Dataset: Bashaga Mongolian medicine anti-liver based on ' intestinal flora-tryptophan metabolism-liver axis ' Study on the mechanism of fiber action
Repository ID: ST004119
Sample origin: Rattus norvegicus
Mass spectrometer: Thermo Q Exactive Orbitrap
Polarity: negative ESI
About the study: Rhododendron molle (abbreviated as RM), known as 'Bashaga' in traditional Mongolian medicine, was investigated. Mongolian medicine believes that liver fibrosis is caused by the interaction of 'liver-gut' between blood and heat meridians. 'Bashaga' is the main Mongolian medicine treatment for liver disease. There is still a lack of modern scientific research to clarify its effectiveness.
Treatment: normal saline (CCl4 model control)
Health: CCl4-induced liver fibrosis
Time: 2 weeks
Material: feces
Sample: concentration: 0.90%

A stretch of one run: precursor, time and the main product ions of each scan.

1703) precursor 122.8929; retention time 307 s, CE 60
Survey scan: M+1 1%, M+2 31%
[106.465, 529], [92.340, 1000], [60.648, 517]

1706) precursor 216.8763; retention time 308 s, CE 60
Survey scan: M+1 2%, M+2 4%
[124.890, 1000], [92.341, 45], [90.364, 47], [79.772, 37]
[61.987, 681], [59.755, 32]

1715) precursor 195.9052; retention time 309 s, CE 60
[160.841, 531], [103.919, 1000], [61.987, 220]

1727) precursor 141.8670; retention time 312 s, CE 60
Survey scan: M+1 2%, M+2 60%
[128.072, 1000], [127.986, 901], [124.911, 972]

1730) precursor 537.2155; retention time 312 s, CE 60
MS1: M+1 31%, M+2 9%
[308.865, 431], [103.796, 339], [103.265, 366], [96.959, 799]
[92.478, 334], [92.340, 1000], [83.341, 339], [57.800, 360]

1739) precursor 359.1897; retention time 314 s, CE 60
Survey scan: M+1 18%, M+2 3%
[79.956, 1000]

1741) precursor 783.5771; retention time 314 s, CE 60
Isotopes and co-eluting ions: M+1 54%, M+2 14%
[546.667, 728], [391.285, 1000], [186.780, 656], [126.158, 591]
[105.025, 584], [72.061, 555]

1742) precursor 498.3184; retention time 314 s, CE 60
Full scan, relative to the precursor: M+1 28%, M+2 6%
[292.313, 37], [291.004, 34], [92.344, 135], [61.987, 1000]
[59.211, 31]

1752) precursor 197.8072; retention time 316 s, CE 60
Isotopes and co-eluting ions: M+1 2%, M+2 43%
[162.838, 1000], [160.841, 384], [61.987, 158]

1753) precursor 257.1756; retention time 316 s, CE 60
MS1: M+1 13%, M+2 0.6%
[175.372, 922], [165.582, 1000], [152.425, 817], [111.338, 969]
[94.105, 815]

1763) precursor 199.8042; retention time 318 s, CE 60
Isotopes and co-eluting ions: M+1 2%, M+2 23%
[164.835, 1000], [162.838, 931], [98.092, 48], [61.987, 51]

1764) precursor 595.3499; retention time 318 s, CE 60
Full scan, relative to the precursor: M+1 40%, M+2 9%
[356.966, 116], [292.910, 136], [223.033, 126], [166.192, 114]
[134.096, 1000], [126.941, 101], [124.075, 148], [120.080, 125]
[106.065, 179], [88.932, 110], [59.012, 778]

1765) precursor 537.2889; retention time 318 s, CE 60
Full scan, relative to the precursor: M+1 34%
[531.267, 31], [165.157, 31], [96.959, 1000], [95.951, 133]
[79.956, 302]

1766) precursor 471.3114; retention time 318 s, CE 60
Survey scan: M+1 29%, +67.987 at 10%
[396.439, 552], [182.038, 445], [166.046, 445], [133.961, 558]
[129.049, 418], [96.959, 1000]

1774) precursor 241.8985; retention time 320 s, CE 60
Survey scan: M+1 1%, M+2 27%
[103.919, 1000], [61.987, 222]

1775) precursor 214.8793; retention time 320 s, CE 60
[144.008, 140], [122.893, 1000], [61.987, 530]

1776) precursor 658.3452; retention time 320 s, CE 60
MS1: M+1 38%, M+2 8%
[92.342, 109], [61.987, 1000]

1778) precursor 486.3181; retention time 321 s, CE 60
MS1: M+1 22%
[126.911, 31], [78.870, 34], [61.987, 1000]

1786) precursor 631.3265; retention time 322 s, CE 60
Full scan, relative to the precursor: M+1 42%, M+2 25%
[477.398, 887], [304.208, 1000], [172.909, 749], [162.907, 740]
[134.096, 818]

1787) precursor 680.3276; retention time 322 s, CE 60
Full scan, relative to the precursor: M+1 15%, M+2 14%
[325.589, 200], [117.584, 186], [98.366, 182], [65.695, 148]
[63.922, 154], [61.987, 1000], [58.377, 167], [57.659, 145]
[56.479, 150], [56.319, 144]

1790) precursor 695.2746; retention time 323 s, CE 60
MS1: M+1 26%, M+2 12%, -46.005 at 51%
[605.798, 1000], [316.821, 901], [285.193, 845], [256.991, 802]
[247.046, 792], [127.123, 931], [53.995, 705]

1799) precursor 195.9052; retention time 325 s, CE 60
[160.841, 598], [103.919, 1000], [61.987, 210]

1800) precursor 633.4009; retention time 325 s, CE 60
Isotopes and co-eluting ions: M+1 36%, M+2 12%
[398.944, 1000], [299.324, 916], [78.872, 795], [75.007, 879]
[60.039, 868], [59.018, 876], [52.032, 716]

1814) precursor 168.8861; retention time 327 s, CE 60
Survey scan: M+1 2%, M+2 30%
[122.893, 928], [113.089, 39], [106.927, 40], [80.017, 40]
[61.987, 1000]

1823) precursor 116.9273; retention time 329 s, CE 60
[116.927, 164], [100.924, 94], [99.924, 1000]

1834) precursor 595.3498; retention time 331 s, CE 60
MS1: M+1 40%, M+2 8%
[492.020, 1000], [128.862, 917], [67.053, 887], [59.012, 923]

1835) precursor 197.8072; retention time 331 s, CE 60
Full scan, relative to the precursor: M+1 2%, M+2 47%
[162.838, 1000], [160.841, 330], [120.926, 39], [114.929, 40]
[61.987, 166]

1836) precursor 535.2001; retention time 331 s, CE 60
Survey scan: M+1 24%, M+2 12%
[521.012, 1000], [334.189, 725], [253.002, 762], [165.052, 655]
[82.977, 585]

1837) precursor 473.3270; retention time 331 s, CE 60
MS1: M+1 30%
[354.834, 239], [342.145, 232], [206.242, 214], [199.116, 237]
[154.024, 218], [83.049, 222], [61.987, 1000]

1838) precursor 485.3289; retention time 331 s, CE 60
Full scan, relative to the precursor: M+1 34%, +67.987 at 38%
[206.075, 799], [145.854, 701], [116.084, 690], [92.956, 679]
[78.958, 1000], [67.064, 542], [61.987, 936]

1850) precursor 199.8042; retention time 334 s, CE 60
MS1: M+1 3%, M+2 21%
[177.055, 58], [169.868, 46], [164.835, 825], [162.838, 1000]
[61.987, 55]

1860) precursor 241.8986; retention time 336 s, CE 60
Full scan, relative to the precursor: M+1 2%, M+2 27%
[103.919, 1000], [61.987, 184]

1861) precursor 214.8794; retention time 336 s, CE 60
[144.008, 131], [122.893, 1000], [61.987, 569]

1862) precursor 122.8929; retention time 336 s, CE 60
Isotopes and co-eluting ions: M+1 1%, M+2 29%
[92.343, 984], [77.911, 1000], [62.090, 802], [55.750, 756]
[55.295, 735], [54.379, 701]

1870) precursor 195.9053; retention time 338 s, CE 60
[160.841, 490], [103.919, 1000], [61.987, 227]

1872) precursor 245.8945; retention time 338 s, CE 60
[239.002, 44], [226.736, 50], [124.845, 50], [97.413, 45]
[92.343, 188], [84.768, 45], [68.557, 38], [61.987, 1000]
[58.393, 37], [50.683, 38]

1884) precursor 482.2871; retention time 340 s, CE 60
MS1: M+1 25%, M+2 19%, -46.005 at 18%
[78.958, 84], [61.987, 1000]

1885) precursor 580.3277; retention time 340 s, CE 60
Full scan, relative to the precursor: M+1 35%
[327.716, 117], [326.006, 115], [210.923, 124], [198.069, 122]
[144.044, 499], [116.049, 1000], [74.028, 108], [62.999, 112]

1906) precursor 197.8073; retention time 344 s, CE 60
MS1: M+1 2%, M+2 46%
[162.838, 1000], [160.841, 390], [103.919, 39], [61.987, 108]

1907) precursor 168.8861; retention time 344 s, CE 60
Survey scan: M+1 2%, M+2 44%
[155.299, 35], [122.893, 869], [100.371, 36], [92.344, 72]
[61.987, 1000]
